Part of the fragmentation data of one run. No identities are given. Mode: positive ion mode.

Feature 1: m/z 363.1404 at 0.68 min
304.0922 | 100 / 260.1018 | 50 / 167.1061 | 25 / 232.1102 | 25 / 278.1162 | 25 / 86.0943 | 20 / 159.0862 | 19 / 261.1132 | 17 / 112.1182 | 15 / 269.0839 | 15 / 233.0909 | 14 / 323.1473 | 13 / 272.9686 | 13 / 150.0511 | 13 / 87.1066 | 12 / 131.0155 | 12 / 215.1063 | 12 / 134.9424 | 11 / 154.1257 | 11 / 212.0037 | 11 / 230.9152 | 11 / 279.9494 | 11 / 217.1169 | 11 / 98.9738 | 11 / 209.9507 | 11 / 273.0638 | 11 / 136.0369 | 11 / 152.0659 | 11

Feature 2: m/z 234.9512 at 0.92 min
234.9518 | 100 / 198.9290 | 34 / 120.0786 | 25 / 216.9410 | 22 / 186.9359 | 19 / 178.9286 | 18 / 158.0599 | 17 / 182.9136 | 14 / 79.0542 | 13 / 135.0949 | 12 / 126.0551 | 12 / 158.9341 | 12 / 120.9541 | 12 / 149.0630 | 12 / 184.9266 | 12 / 200.9499 | 12 / 132.0464 | 12 / 208.9375 | 12 / 93.0717 | 11 / 97.9992 | 11 / 104.9899 | 11 / 106.0006 | 11 / 160.0757 | 11 / 200.9189 | 11 / 154.0049 | 11 / 160.9119 | 11 / 91.0538 | 11 / 104.8982 | 11

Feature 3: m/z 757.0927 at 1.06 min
644.0134 | 100 / 622.0280 | 18 / 138.0569 | 16 / 646.1166 | 16 / 505.4640 | 16 / 530.8392 | 15 / 334.9549 | 14 / 512.8249 | 14 / 572.3144 | 13 / 440.0326 | 13 / 645.0169 | 13 / 549.2948 | 13 / 175.1251 | 13 / 372.0996 | 13 / 508.1492 | 13 / 551.1741 | 13 / 619.8848 | 13 / 743.8590 | 13 / 296.0332 | 12 / 403.9210 | 12 / 404.0009 | 12 / 104.0063 | 12 / 477.1906 | 12 / 568.0990 | 12 / 543.0415 | 12 / 645.7680 | 12 / 658.0817 | 12 / 457.7766 | 11

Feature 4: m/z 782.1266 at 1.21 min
144.0808 | 100 / 161.1080 | 29 / 622.0273 | 17 / 145.0854 | 6 / 285.9720 | 4 / 168.0657 | 4 / 401.0057 | 4 / 553.0800 | 4 / 588.0776 | 4 / 442.8144 | 3 / 163.0016 | 3 / 575.4529 | 3 / 606.9116 | 3 / 633.2455 | 3 / 136.0462 | 3 / 195.0005 | 3 / 566.9200 | 3 / 143.0726 | 3 / 143.1580 | 3 / 157.1365 | 3 / 159.0612 | 3 / 556.1700 | 3 / 219.0664 | 3 / 525.7948 | 3 / 624.0942 | 3 / 576.7364 | 3 / 517.8976 | 3 / 584.0159 | 3

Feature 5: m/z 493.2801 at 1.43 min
493.2791 | 100 / 130.0888 | 24 / 155.1132 | 17 / 477.2602 | 16 / 101.0713 | 15 / 476.2607 | 15 / 251.1035 | 15 / 265.0878 | 14 / 229.2032 | 14 / 238.1534 | 14 / 98.1017 | 14 / 98.0602 | 14 / 357.1667 | 14 / 156.1200 | 13 / 159.0788 | 13 / 339.1777 | 13 / 111.0577 | 13 / 238.0948 | 13 / 411.8463 | 13 / 198.1668 | 13 / 391.7799 | 13 / 121.0175 | 13 / 257.0101 | 13 / 209.0961 | 12 / 172.1675 | 12 / 368.9160 | 12 / 219.0869 | 12 / 310.9657 | 12

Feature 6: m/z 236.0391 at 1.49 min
162.0539 | 100 / 202.0157 | 47 / 198.9305 | 29 / 220.0296 | 28 / 200.0026 | 23 / 144.0444 | 22 / 161.0472 | 22 / 116.0499 | 21 / 163.0569 | 18 / 200.9264 | 17 / 216.9415 | 16 / 178.0507 | 16 / 206.0100 | 16 / 108.0469 | 16 / 110.0690 | 15 / 128.0525 | 14 / 136.0475 | 14 / 201.0598 | 14 / 218.0148 | 14 / 146.0616 | 14 / 184.0047 | 14 / 176.0676 | 13 / 191.9946 | 13 / 224.0259 | 13 / 210.0336 | 13 / 174.9837 | 13 / 209.9536 | 12 / 202.0750 | 12

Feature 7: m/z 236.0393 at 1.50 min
162.0566 | 100 / 144.0442 | 63 / 202.0186 | 47 / 220.0285 | 37 / 200.0021 | 33 / 216.9383 | 31 / 161.0490 | 26 / 116.0492 | 24 / 146.0626 | 23 / 218.0114 | 23 / 133.0511 | 21 / 172.0067 | 20 / 122.0607 | 19 / 198.9303 | 17 / 163.0566 | 16 / 174.0216 | 15 / 148.0374 | 14 / 156.9961 | 14 / 89.0409 | 13 / 206.0147 | 13 / 212.9513 | 13 / 200.9273 | 13 / 223.0251 | 12 / 210.0178 | 12 / 134.0592 | 12 / 136.0717 | 12 / 173.9867 | 12 / 118.0313 | 12

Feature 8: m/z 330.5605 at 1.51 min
162.0546 | 100 / 264.0176 | 41 / 282.0275 | 39 / 208.0610 | 25 / 246.0080 | 24 / 236.0211 | 21 / 200.0026 | 16 / 238.0400 | 14 / 202.0169 | 13 / 220.0296 | 11 / 163.0579 | 10 / 254.0344 | 10 / 209.0676 | 10 / 300.0395 | 10 / 283.0285 | 9 / 218.0125 | 9 / 164.0713 | 7 / 265.0212 | 7 / 256.0509 | 7 / 184.0056 | 7 / 134.0596 | 7 / 144.0448 | 5 / 247.0134 | 5 / 210.0456 | 5 / 172.0060 | 4 / 223.0476 | 4 / 224.0246 | 4 / 239.0391 | 4

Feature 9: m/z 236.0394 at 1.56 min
162.0549 | 100 / 144.0447 | 28 / 202.0172 | 21 / 220.0275 | 19 / 134.0590 | 13 / 184.0058 | 12 / 163.0565 | 11 / 192.0328 | 10 / 218.0134 | 10 / 146.0592 | 9 / 148.0388 | 9 / 116.0491 | 8 / 203.0185 | 7 / 228.0544 | 6 / 172.0070 | 6 / 219.9689 | 6 / 190.0157 | 6 / 206.0107 | 6 / 174.0225 | 6 / 210.0404 | 5 / 161.0429 | 5 / 234.0100 | 5 / 164.0689 | 5 / 224.0216 | 4 / 92.0499 | 4 / 133.0525 | 4 / 200.0012 | 4 / 215.9989 | 4

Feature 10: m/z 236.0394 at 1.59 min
162.0553 | 100 / 144.0441 | 33 / 116.0498 | 27 / 163.0568 | 20 / 134.0598 | 19 / 220.0273 | 17 / 172.0059 | 14 / 206.0110 | 12 / 184.0085 | 12 / 218.0119 | 11 / 145.0477 | 11 / 146.0579 | 11 / 210.0461 | 10 / 148.0390 | 9 / 192.0319 | 9 / 202.0169 | 9 / 224.0217 | 8 / 106.0659 | 8 / 208.0266 | 8 / 221.9858 | 7 / 133.0518 | 7 / 174.0233 | 7 / 201.0056 | 6 / 228.0543 | 6 / 200.0017 | 6 / 219.9686 | 6 / 219.0161 | 5 / 226.0387 | 5

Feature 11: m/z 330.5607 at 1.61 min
162.0551 | 100 / 282.0285 | 31 / 264.0183 | 26 / 246.0074 | 18 / 220.0278 | 15 / 238.0391 | 13 / 202.0175 | 12 / 163.0585 | 11 / 144.0446 | 9 / 256.0495 | 9 / 224.0228 | 8 / 254.0341 | 7 / 206.0123 | 6 / 134.0599 | 6 / 218.0121 | 5 / 236.0246 | 5 / 210.0433 | 5 / 208.0610 | 5 / 252.0162 | 4 / 300.0398 | 4 / 174.0227 | 4 / 192.0333 | 4 / 283.0312 | 3 / 184.0070 | 3 / 265.0202 | 3 / 200.0020 | 3 / 228.0559 | 3 / 116.0495 | 3

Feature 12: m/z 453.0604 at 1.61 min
282.0292 | 100 / 264.0174 | 94 / 246.0081 | 41 / 162.0554 | 21 / 283.0305 | 20 / 273.0235 | 20 / 265.0201 | 20 / 202.0179 | 19 / 300.0395 | 18 / 238.0380 | 16 / 230.0406 | 13 / 453.0563 | 11 / 220.0277 | 11 / 236.0265 | 9 / 224.0202 | 9 / 242.0310 | 8 / 247.0062 | 7 / 234.0058 | 7 / 239.0420 | 7 / 359.0429 | 6 / 208.0594 | 6 / 439.0832 | 5 / 209.0702 | 5 / 228.0558 | 5 / 256.0484 | 5 / 284.0320 | 5 / 283.2019 | 5 / 206.0152 | 4

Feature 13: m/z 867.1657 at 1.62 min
453.0598 | 100 / 471.0706 | 32 / 454.0626 | 23 / 282.0289 | 7 / 472.0747 | 7 / 264.0172 | 5 / 455.0642 | 4 / 473.0768 | 2

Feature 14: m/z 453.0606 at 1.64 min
282.0287 | 100 / 264.0172 | 85 / 246.0090 | 44 / 162.0548 | 25 / 300.0388 | 17 / 283.0320 | 16 / 265.0199 | 15 / 220.0283 | 14 / 453.0554 | 12 / 224.0241 | 11 / 273.0229 | 9 / 238.0397 | 8 / 256.0478 | 7 / 215.9967 | 7 / 411.0754 | 7 / 230.0432 | 7 / 254.0344 | 7 / 247.0120 | 6 / 393.0650 | 5 / 252.0138 | 5 / 383.0799 | 5 / 190.0486 | 5 / 208.0624 | 5 / 263.9401 | 5 / 244.0586 | 5 / 242.0323 | 5 / 264.0572 | 4 / 228.0530 | 4

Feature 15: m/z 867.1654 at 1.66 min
453.0600 | 100 / 471.0701 | 27 / 454.0624 | 23 / 282.0272 | 11 / 472.0735 | 7 / 455.0611 | 4 / 264.0187 | 3

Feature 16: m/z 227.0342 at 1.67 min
162.0546 | 100 / 144.0445 | 33 / 202.0165 | 28 / 220.0283 | 23 / 116.0502 | 23 / 134.0609 | 19 / 224.0220 | 19 / 184.0069 | 17 / 172.0061 | 17 / 210.0439 | 16 / 192.0330 | 15 / 206.0119 | 15 / 174.0211 | 14 / 200.0016 | 14 / 190.0186 | 13 / 218.0126 | 13 / 178.9872 | 10 / 138.9659 | 8 / 184.9663 | 8 / 223.0155 | 7 / 163.0576 | 7 / 148.0385 | 6 / 174.9844 | 6 / 208.0286 | 6 / 165.0111 | 6 / 207.0203 | 6 / 92.0486 | 5 / 205.0067 | 5

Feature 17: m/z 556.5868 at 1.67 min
162.0550 | 100 / 273.0217 | 55 / 208.0605 | 52 / 264.0182 | 32 / 190.0478 | 28 / 509.0135 | 22 / 282.0267 | 20 / 453.0527 | 18 / 527.0228 | 17 / 252.0201 | 15 / 471.0730 | 14 / 266.0111 | 13 / 230.0421 | 12 / 300.0397 | 12 / 99.0113 | 12 / 359.0439 | 12 / 368.0649 | 10 / 348.0510 | 10 / 334.0132 | 10 / 265.1493 | 9 / 491.0024 | 9 / 265.0172 | 9 / 246.0067 | 8 / 299.0199 | 8 / 403.0362 | 8 / 115.0803 | 8 / 255.0188 | 8 / 351.1360 | 8

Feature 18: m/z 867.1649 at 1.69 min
453.0603 | 100 / 471.0690 | 36 / 454.0624 | 19 / 282.0277 | 10 / 264.0178 | 7 / 472.0725 | 5 / 455.0668 | 4 / 453.1322 | 3

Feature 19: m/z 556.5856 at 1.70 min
162.0548 | 100 / 273.0229 | 95 / 208.0605 | 75 / 246.0051 | 34 / 282.0269 | 34 / 190.0510 | 24 / 463.0147 | 20 / 368.0437 | 18 / 163.0597 | 16 / 527.0225 | 16 / 471.0714 | 16 / 509.0192 | 16 / 230.0407 | 16 / 283.0380 | 15 / 460.5242 | 14 / 227.7394 | 14 / 129.1021 | 14 / 324.2113 | 14 / 453.0630 | 13 / 491.0098 | 13 / 360.0242 | 13 / 130.0480 | 13 / 386.0378 | 13 / 258.9162 | 12 / 264.0208 | 12 / 297.1014 | 12 / 161.0480 | 12 / 271.9940 | 12

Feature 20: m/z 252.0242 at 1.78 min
234.9518 | 100 / 198.9308 | 30 / 216.9408 | 29 / 235.9527 | 15 / 162.0526 | 10 / 106.0661 | 7 / 200.9301 | 7 / 217.9467 | 7 / 174.9830 | 7 / 201.9233 | 7 / 236.9495 | 7 / 148.0755 | 6 / 214.1191 | 6 / 197.9598 | 6 / 160.9799 | 6 / 203.9452 | 6 / 162.0081 | 5 / 187.0983 | 5 / 213.8661 | 5 / 190.9987 | 5 / 223.2347 | 5 / 150.0585 | 5 / 163.9420 | 5 / 189.0585 | 5 / 184.2082 | 5 / 115.9593 | 5 / 206.9142 | 5 / 199.9282 | 5

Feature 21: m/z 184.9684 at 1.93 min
128.0261 | 100 / 142.9846 | 94 / 144.0449 | 77 / 124.9771 | 72 / 133.9795 | 64 / 115.0419 | 62 / 156.9731 | 60 / 174.9843 | 52 / 97.9704 | 46 / 116.0492 | 38 / 119.0160 | 37 / 144.0704 | 34 / 101.0073 | 34 / 138.9617 | 34 / 172.0072 | 34 / 172.9666 | 34 / 151.0260 | 33 / 182.0023 | 33 / 127.0189 | 33 / 107.9622 | 32 / 95.0480 | 31 / 117.0592 | 31 / 84.9580 | 31 / 111.0137 | 30 / 142.0186 | 30 / 143.9822 | 30 / 149.0617 | 30 / 161.0480 | 30

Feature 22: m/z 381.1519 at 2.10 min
234.1221 | 100 / 260.1060 | 24 / 313.2006 | 17 / 235.1258 | 15 / 117.0765 | 10 / 278.1273 | 10 / 180.0872 | 9 / 165.0614 | 9 / 295.1945 | 9 / 358.8629 | 9 / 113.0611 | 9 / 213.1138 | 8 / 250.9968 | 8 / 251.9333 | 8 / 234.1711 | 8 / 331.2169 | 8 / 219.0723 | 8 / 359.8731 | 8 / 123.0843 | 8 / 272.8997 | 8 / 213.0732 | 8 / 310.9062 | 8 / 319.1661 | 8 / 279.1750 | 8 / 251.1700 | 7 / 288.9414 | 7 / 113.9549 | 7 / 136.9869 | 7

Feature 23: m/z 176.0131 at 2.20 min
156.9641 | 100 / 116.9733 | 76 / 122.9461 | 75 / 143.9988 | 59 / 132.0461 | 52 / 152.9469 | 49 / 138.9551 | 48 / 106.9939 | 44 / 140.9564 | 44 / 139.9543 | 41 / 133.0554 | 35 / 90.8850 | 34 / 97.9716 | 33 / 144.9858 | 31 / 134.9401 | 31 / 112.9956 | 30 / 97.0255 | 30 / 172.9928 | 30 / 115.0163 | 29 / 151.9641 | 29 / 158.0874 | 29 / 84.9361 | 29 / 120.9523 | 29 / 173.9354 | 29 / 122.9651 | 28 / 78.9817 | 27 / 129.0727 | 27 / 97.9913 | 26

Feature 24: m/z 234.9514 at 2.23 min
234.9526 | 100 / 198.9292 | 31 / 216.9408 | 26 / 180.9209 | 22 / 134.9401 | 21 / 152.9522 | 19 / 217.1012 | 16 / 167.0981 | 15 / 142.0327 | 14 / 191.0922 | 14 / 178.0309 | 12 / 193.9488 | 12 / 212.9368 | 12 / 160.0355 | 12 / 143.9535 | 12 / 147.0251 | 12 / 178.9267 | 12 / 152.0670 | 11 / 211.1536 | 11 / 213.0906 | 11 / 140.0637 | 11 / 155.0304 | 11 / 162.0487 | 11 / 161.0405 | 11 / 166.9613 | 11 / 84.9600 | 11 / 100.0526 | 11 / 188.9328 | 11

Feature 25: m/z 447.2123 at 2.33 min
177.0542 | 100 / 145.0285 | 32 / 178.0584 | 12 / 149.0597 | 11 / 148.0516 | 9 / 175.0401 | 8 / 137.0579 | 7 / 327.0868 | 7 / 165.0505 | 6 / 117.0336 | 6 / 151.0845 | 5 / 430.1937 | 5 / 321.2080 | 5 / 147.0441 | 5 / 410.3591 | 5 / 311.1867 | 5 / 374.8851 | 5 / 210.1034 | 4 / 233.0196 | 4 / 289.1205 | 4 / 321.3790 | 4 / 155.0626 | 4 / 329.1157 | 4 / 380.1536 | 4 / 364.1245 | 4 / 246.1100 | 4 / 276.9077 | 4 / 297.0727 | 4

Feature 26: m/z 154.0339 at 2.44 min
128.0490 | 100 / 146.0595 | 65 / 117.0558 | 14 / 116.9310 | 14 / 132.0415 | 13 / 133.0508 | 9 / 145.0500 | 9 / 89.0409 | 9 / 142.9844 | 9 / 84.9563 | 9 / 130.0669 | 9 / 91.0504 | 8 / 127.0435 | 7 / 136.0601 | 7 / 102.0369 | 7 / 117.9341 | 6 / 88.9547 | 6 / 136.9729 | 6 / 129.0509 | 6 / 134.9447 | 6 / 143.0343 | 6 / 147.0565 | 6 / 117.0829 | 5 / 52.9456 | 5 / 52.0783 | 4 / 118.9202 | 4 / 101.0385 | 4 / 73.9309 | 4

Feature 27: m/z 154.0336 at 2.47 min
128.0486 | 100 / 146.0596 | 82 / 117.0564 | 12 / 129.0523 | 12 / 134.9402 | 6 / 145.0521 | 6 / 132.0416 | 6 / 127.0414 | 6 / 117.0034 | 5 / 90.0512 | 5 / 147.0879 | 4 / 105.0612 | 4 / 140.0402 | 4 / 131.0657 | 4 / 104.0550 | 4 / 119.0725 | 4 / 130.0638 | 4 / 116.9368 | 4 / 128.9373 | 4 / 104.0692 | 4 / 130.0299 | 4 / 148.0634 | 3 / 48.9532 | 3 / 118.0616 | 3 / 89.0410 | 3 / 106.9566 | 3 / 124.9705 | 3 / 143.0582 | 3

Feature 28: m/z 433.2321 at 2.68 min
149.0594 | 100 / 231.0761 | 35 / 285.1100 | 33 / 416.2029 | 29 / 173.0914 | 27 / 253.0861 | 24 / 175.0789 | 24 / 297.1152 | 24 / 157.0145 | 23 / 248.0219 | 23 / 110.0743 | 23 / 309.1139 | 22 / 286.1704 | 21 / 156.0183 | 21 / 332.0688 | 21 / 346.0180 | 21 / 351.1401 | 20 / 279.1817 | 19 / 243.0267 | 19 / 100.0765 | 18 / 266.0314 | 18 / 325.1051 | 18 / 349.3132 | 18 / 324.3008 | 18 / 139.0515 | 17 / 307.1355 | 17 / 149.0958 | 17 / 290.0948 | 17

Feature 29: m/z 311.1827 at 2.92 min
311.1819 | 100 / 293.1750 | 33 / 263.1638 | 26 / 193.1009 | 24 / 276.9094 | 24 / 294.9159 | 21 / 136.0764 | 20 / 283.1004 | 19 / 285.1007 | 19 / 240.1008 | 18 / 294.1808 | 17 / 224.9146 | 16 / 267.0901 | 16 / 168.0447 | 15 / 110.0690 | 15 / 173.1263 | 14 / 215.1385 | 14 / 228.0605 | 14 / 93.0442 | 14 / 219.0929 | 14 / 136.0347 | 14 / 220.1317 | 14 / 298.0240 | 14 / 138.0267 | 13 / 112.0425 | 13 / 282.0156 | 13 / 145.0206 | 13 / 157.8951 | 13

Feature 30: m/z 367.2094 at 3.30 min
367.2094 | 100 / 120.0787 | 22 / 365.1908 | 21 / 192.0657 | 13 / 164.0784 | 12 / 223.1487 | 12 / 194.1189 | 11 / 188.0677 | 11 / 138.0617 | 11 / 123.0445 | 10 / 313.1361 | 10 / 131.0856 | 10 / 286.1816 | 10 / 107.0882 | 9 / 183.1199 | 9 / 351.2202 | 8 / 103.0588 | 8 / 179.0780 | 8 / 206.9258 | 8 / 276.1078 | 8 / 86.0944 | 8 / 95.0617 | 8 / 117.0701 | 8 / 319.0065 | 8 / 365.2617 | 8 / 149.0303 | 8 / 251.1310 | 8 / 173.0954 | 7

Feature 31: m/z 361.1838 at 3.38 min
289.1615 | 100 / 361.1830 | 48 / 290.1611 | 14 / 237.1588 | 14 / 231.1219 | 12 / 137.0594 | 12 / 290.1862 | 12 / 283.1501 | 11 / 162.0613 | 11 / 120.0829 | 10 / 248.0544 | 10 / 313.2047 | 10 / 193.1049 | 10 / 177.1037 | 9 / 220.0667 | 9 / 133.0269 | 9 / 214.9810 | 9 / 163.0396 | 9 / 243.8704 | 9 / 188.0363 | 8 / 253.0513 | 8 / 123.0864 | 8 / 131.0155 | 8 / 264.1184 | 8 / 287.1246 | 8 / 161.0582 | 8 / 189.0165 | 8 / 123.1188 | 8

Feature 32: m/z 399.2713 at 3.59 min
399.2717 | 100 / 397.2534 | 74 / 303.1039 | 19 / 211.0757 | 15 / 309.0826 | 15 / 131.0861 | 15 / 245.0734 | 14 / 287.1196 | 14 / 133.0623 | 13 / 343.0804 | 13 / 356.0894 | 12 / 199.1147 | 12 / 132.0438 | 12 / 194.1173 | 12 / 229.1944 | 12 / 373.0956 | 11 / 149.0559 | 11 / 183.1440 | 11 / 156.1091 | 10 / 137.0661 | 10 / 247.0025 | 10 / 183.1114 | 10 / 251.0713 | 10 / 344.2601 | 10 / 149.1340 | 10 / 253.0645 | 10 / 141.9949 | 9 / 179.1032 | 9

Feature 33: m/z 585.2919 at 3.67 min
166.0498 | 100 / 585.2914 | 28 / 295.1637 | 21 / 138.0558 | 18 / 120.0800 | 14 / 122.0597 | 13 / 167.0527 | 13 / 541.2628 | 11 / 108.0429 | 8 / 126.0557 | 7 / 251.1382 | 6 / 148.0392 | 5 / 296.1691 | 5 / 116.0695 | 5 / 170.1164 | 4 / 542.2670 | 3 / 181.0988 | 3 / 263.1385 | 3 / 488.2383 | 3 / 210.0753 | 3 / 323.1609 | 3 / 469.2420 | 2 / 229.1529 | 2 / 139.0565 | 2 / 206.1130 | 2 / 252.1406 | 2 / 294.1798 | 2 / 109.0527 | 2

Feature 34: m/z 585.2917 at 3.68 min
166.0497 | 100 / 585.2907 | 27 / 295.1644 | 23 / 138.0550 | 13 / 167.0528 | 12 / 120.0795 | 12 / 541.2652 | 9 / 122.0595 | 9 / 251.1407 | 8 / 116.0684 | 7 / 542.2661 | 6 / 181.0975 | 5 / 263.1365 | 5 / 277.1572 | 4 / 279.1353 | 3 / 264.1430 | 3 / 126.0552 | 3 / 124.0378 | 3 / 323.1616 | 3 / 209.0948 | 3 / 188.1291 | 3 / 108.0456 | 2 / 170.1160 | 2 / 233.1622 | 2 / 148.0379 | 2 / 110.0586 | 2 / 123.0629 | 2 / 296.1677 | 2

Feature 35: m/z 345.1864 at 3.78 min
273.1672 | 100 / 345.1877 | 64 / 274.1703 | 19 / 208.0479 | 4 / 246.0392 | 4 / 275.1747 | 3 / 154.0159 | 3 / 156.1035 | 3 / 120.0794 | 3 / 172.0262 | 3 / 138.0688 | 3 / 215.1263 | 3 / 271.1617 | 3 / 155.0914 | 3 / 125.1001 | 2 / 190.0387 | 2 / 281.0984 | 2 / 295.0891 | 2 / 107.0459 | 2 / 288.1750 | 2 / 255.1588 | 2

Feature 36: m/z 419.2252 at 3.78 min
347.2040 | 100 / 419.2239 | 63 / 348.2072 | 21 / 417.2744 | 8 / 289.1577 | 5 / 349.2092 | 4 / 167.0691 | 4 / 417.2125 | 3 / 116.0699 | 3 / 144.0801 | 3 / 231.1180 | 3 / 209.1365 | 3 / 137.0601 | 3 / 322.1468 | 3 / 361.2267 | 2 / 179.1129 | 2 / 376.1272 | 2 / 149.0588 | 2 / 281.1413 | 2 / 311.0536 | 2 / 295.1653 | 2 / 160.1319 | 2 / 213.0994 | 2 / 237.0781 | 2

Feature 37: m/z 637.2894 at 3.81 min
343.1646 | 100 / 329.1529 | 36 / 344.1667 | 22 / 357.1476 | 18 / 635.3058 | 16 / 263.1393 | 14 / 268.1205 | 14 / 511.2321 | 10 / 510.2202 | 9 / 330.1541 | 7 / 619.2858 | 7 / 120.0797 | 7 / 345.1693 | 7 / 116.0706 | 7 / 358.1505 | 6 / 504.2121 | 6 / 361.2121 | 6 / 466.2308 | 6 / 333.6522 | 6 / 187.1438 | 5 / 234.0979 | 5 / 244.0768 | 5 / 347.1901 | 5 / 265.1462 | 5 / 277.1195 | 5 / 327.1306 | 5 / 443.1618 | 5 / 339.1328 | 5

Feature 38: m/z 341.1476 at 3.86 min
273.1673 | 100 / 130.0658 | 15 / 271.1513 | 14 / 341.1500 | 10 / 148.0732 | 9 / 217.0725 | 7 / 173.1340 | 7 / 172.0997 | 6 / 181.0489 | 6 / 271.0507 | 6 / 123.0423 | 6 / 308.1013 | 6 / 194.1171 | 6 / 197.0574 | 6 / 111.0798 | 6 / 183.1171 | 6 / 201.0992 | 6 / 100.0805 | 5 / 130.0856 | 5 / 279.9728 | 5 / 295.1276 | 5 / 133.0662 | 5 / 218.1434 | 5 / 264.7609 | 5 / 142.0730 | 5 / 170.1053 | 5 / 240.1154 | 5 / 230.0883 | 5

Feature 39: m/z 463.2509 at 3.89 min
463.2502 | 100 / 391.2300 | 94 / 392.2328 | 27 / 120.0823 | 8 / 180.1001 | 7 / 461.2966 | 7 / 103.0508 | 7 / 133.0318 | 6 / 104.0535 | 6 / 133.1002 | 5 / 156.0824 | 5 / 363.1982 | 5 / 100.0746 | 5 / 150.0569 | 5 / 420.2802 | 5 / 238.1274 | 5 / 461.3460 | 5 / 102.0523 | 4 / 155.1196 | 4 / 206.1181 | 4 / 213.0945 | 4 / 193.1020 | 4 / 393.2378 | 4 / 405.2448 | 4 / 97.1000 | 4 / 192.0992 | 4 / 410.3070 | 4 / 333.1887 | 4

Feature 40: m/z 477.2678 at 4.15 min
477.2664 | 100 / 405.2448 | 97 / 406.2492 | 25 / 351.1838 | 11 / 229.0733 | 8 / 120.0784 | 8 / 180.1004 | 6 / 333.1755 | 6 / 228.0467 | 6 / 407.2505 | 5 / 187.1414 | 5 / 184.0706 | 5 / 185.1347 | 4 / 212.0732 | 4 / 347.2022 | 4 / 174.0586 | 4 / 201.0570 | 4 / 467.1740 | 4 / 177.0529 | 4 / 135.1319 | 4 / 460.3820 | 4 / 368.1451 | 3 / 378.2072 | 3 / 149.1003 | 3 / 223.1427 | 3 / 225.0821 | 3 / 247.0856 | 3 / 201.2064 | 3

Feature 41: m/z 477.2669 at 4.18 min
405.2454 | 100 / 477.2668 | 98 / 406.2496 | 22 / 351.1846 | 10 / 347.1994 | 9 / 407.2501 | 8 / 353.1141 | 8 / 333.1681 | 7 / 419.2588 | 7 / 369.1952 | 6 / 355.1217 | 6 / 352.1820 | 6 / 137.0631 | 5 / 187.1446 | 5 / 474.2782 | 4 / 273.1066 | 4 / 298.1269 | 4 / 237.1570 | 4 / 178.0468 | 4 / 475.2229 | 4 / 248.1577 | 4 / 345.3047 | 4 / 107.0533 | 4 / 180.0992 | 4 / 156.0757 | 4 / 191.0730 | 4 / 370.1971 | 4 / 462.2067 | 4

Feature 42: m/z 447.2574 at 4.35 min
375.2348 | 100 / 447.2570 | 77 / 376.2390 | 29 / 377.2390 | 10 / 140.1045 | 4 / 445.2608 | 4 / 287.1943 | 4 / 124.0747 | 4 / 287.1598 | 4 / 235.1121 | 3 / 107.0861 | 3 / 351.1826 | 3 / 185.1311 | 3 / 134.0277 | 3 / 253.1932 | 3 / 177.0555 | 3 / 143.0867 | 3 / 162.0546 | 2 / 445.1581 | 2 / 187.1529 | 2 / 180.1032 | 2 / 318.1956 | 2 / 109.0991 | 2 / 399.2998 | 2 / 133.1036 | 2 / 137.0591 | 2 / 179.0681 | 2 / 209.1364 | 2

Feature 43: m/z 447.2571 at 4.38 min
375.2354 | 100 / 447.2564 | 80 / 376.2376 | 27 / 445.2641 | 5 / 377.2433 | 4 / 351.1787 | 4 / 136.0591 | 3 / 145.0316 | 3 / 229.0733 | 3 / 177.0555 | 3 / 311.1693 | 3 / 389.2478 | 3 / 317.1995 | 3 / 108.0924 | 2 / 112.0753 | 2 / 134.0297 | 2 / 269.0873 | 2 / 327.2022 | 2 / 175.0778 | 2 / 259.1499 | 2 / 273.1067 | 2 / 309.1747 | 2

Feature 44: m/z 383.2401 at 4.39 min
383.2406 | 100 / 381.2254 | 97 / 381.2633 | 35 / 159.1194 | 24 / 131.0876 | 21 / 180.1011 | 20 / 250.0919 | 20 / 152.1087 | 20 / 107.0839 | 19 / 321.0727 | 19 / 223.0596 | 18 / 362.0979 | 17 / 136.0694 | 17 / 81.0704 | 16 / 169.1370 | 16 / 269.0775 | 15 / 348.2775 | 15 / 231.1299 | 14 / 169.1034 | 14 / 135.0830 | 14 / 256.0963 | 14 / 279.0954 | 14 / 352.0756 | 14 / 99.0925 | 14 / 249.0950 | 14 / 133.0810 | 13 / 160.1211 | 13 / 105.0347 | 13

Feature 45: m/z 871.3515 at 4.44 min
871.3484 | 100 / 869.0099 | 16 / 869.3442 | 15 / 868.4809 | 14 / 293.1447 | 11 / 443.2425 | 9 / 273.1297 | 9 / 520.9650 | 9 / 383.1401 | 9 / 397.1834 | 8 / 443.7143 | 8 / 763.1601 | 8 / 84.9710 | 8 / 400.1663 | 8 / 456.1620 | 8 / 261.1552 | 8 / 606.1136 | 8 / 667.2113 | 8 / 338.8813 | 8 / 303.1292 | 8 / 672.2488 | 8 / 327.1064 | 8 / 185.1637 | 8 / 519.4958 | 8 / 610.6591 | 8 / 618.2181 | 8 / 869.2465 | 8 / 479.6693 | 8

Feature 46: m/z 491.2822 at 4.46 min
491.2812 | 100 / 419.2607 | 85 / 367.1295 | 16 / 420.2636 | 14 / 368.1353 | 14 / 433.2778 | 8 / 180.1020 | 7 / 204.0652 | 4 / 351.1852 | 4 / 475.3188 | 4 / 369.1401 | 4 / 247.0840 | 4 / 84.0801 | 3 / 333.1741 | 3 / 389.2439 | 3 / 361.2189 | 3 / 269.1055 | 3 / 145.0990 | 3 / 489.3120 | 3 / 255.1704 | 3 / 419.3432 | 3 / 447.2729 | 3 / 203.1038 | 3 / 449.1874 | 3 / 217.0891 | 3 / 369.1935 | 3 / 448.2736 | 3 / 133.1013 | 2

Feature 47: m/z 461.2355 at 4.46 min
461.2357 | 100 / 389.2139 | 90 / 390.2169 | 23 / 331.2105 | 19 / 459.2836 | 16 / 137.0465 | 10 / 177.0528 | 9 / 363.1237 | 9 / 136.0682 | 8 / 283.0481 | 8 / 446.1617 | 8 / 183.0809 | 8 / 403.2286 | 8 / 174.1021 | 7 / 235.0938 | 7 / 241.1245 | 7 / 169.0956 | 7 / 218.0107 | 7 / 459.1688 | 7 / 195.0283 | 7 / 215.1356 | 7 / 243.0887 | 7 / 378.1541 | 7 / 331.1701 | 6 / 332.2098 | 6 / 261.1016 | 6 / 383.1751 | 6 / 404.2376 | 6

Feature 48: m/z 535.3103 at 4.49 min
535.3081 | 100 / 463.2871 | 61 / 464.2875 | 12 / 148.0031 | 11 / 533.3759 | 8 / 533.3136 | 5 / 465.2920 | 4 / 484.2521 | 4 / 264.1211 | 4 / 479.3415 | 4 / 502.2616 | 4 / 166.0846 | 3 / 227.1607 | 3 / 413.2634 | 3 / 335.2353 | 3 / 249.1622 | 3 / 327.1748 | 3 / 465.2530 | 3 / 168.1070 | 3 / 448.2359 | 3 / 223.1553 | 3 / 349.2086 | 3 / 255.1118 | 3 / 317.1508 | 3 / 348.0772 | 3 / 128.0688 | 3 / 287.1567 | 3 / 405.2427 | 3

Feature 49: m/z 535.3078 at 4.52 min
535.3090 | 100 / 463.2874 | 63 / 464.2909 | 17 / 533.3761 | 9 / 147.0430 | 4 / 465.2892 | 4 / 533.3102 | 4 / 116.0699 | 3 / 449.2888 | 3 / 148.0035 | 3 / 502.2605 | 3 / 459.3073 | 3 / 391.2531 | 3 / 473.3253 | 3 / 405.2422 | 2 / 301.1035 | 2 / 130.0603 | 2 / 181.0484 | 2 / 465.2515 | 2 / 436.2630 | 2 / 477.3029 | 2 / 294.0462 | 2 / 395.2569 | 2 / 347.2482 | 2 / 472.1906 | 2 / 353.6516 | 2 / 413.2686 | 2 / 464.3378 | 2

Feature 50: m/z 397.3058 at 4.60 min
271.1183 | 100 / 145.0998 | 78 / 107.0851 | 65 / 272.1271 | 61 / 271.1649 | 57 / 175.0780 | 56 / 147.0818 | 52 / 95.0845 | 50 / 362.2752 | 47 / 93.0655 | 45 / 395.2408 | 44 / 105.0678 | 41 / 173.0967 | 41 / 135.1138 | 40 / 147.1130 | 38 / 107.0470 | 38 / 187.1527 | 37 / 325.0765 | 37 / 151.0750 | 36 / 180.1075 | 36 / 161.1286 | 36 / 150.0902 | 35 / 201.0913 | 34 / 189.1269 | 33 / 203.1785 | 33 / 245.1815 | 32 / 119.0849 | 31 / 395.2805 | 31

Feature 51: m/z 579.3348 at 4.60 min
579.3359 | 100 / 507.3135 | 57 / 508.3167 | 22 / 177.0552 | 16 / 577.3691 | 15 / 303.1662 | 12 / 359.1079 | 12 / 180.1007 | 11 / 577.3370 | 11 / 500.2706 | 11 / 509.3217 | 11 / 454.2548 | 10 / 315.0349 | 10 / 495.1615 | 9 / 481.2946 | 9 / 384.2108 | 9 / 507.3583 | 9 / 269.1133 | 9 / 152.0572 | 8 / 268.1695 | 8 / 474.9915 | 8 / 363.6504 | 8 / 415.0598 | 8 / 317.0777 | 8 / 436.1174 | 8 / 497.2766 | 8 / 91.0690 | 8 / 166.0871 | 8

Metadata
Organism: Mus musculus
MS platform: maXis
Treatment: drinking water only (control)
Method: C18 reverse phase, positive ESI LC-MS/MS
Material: feces
Time: day of treatment: d1
Treatment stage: Treatment
Tags: Metabolomics
Repository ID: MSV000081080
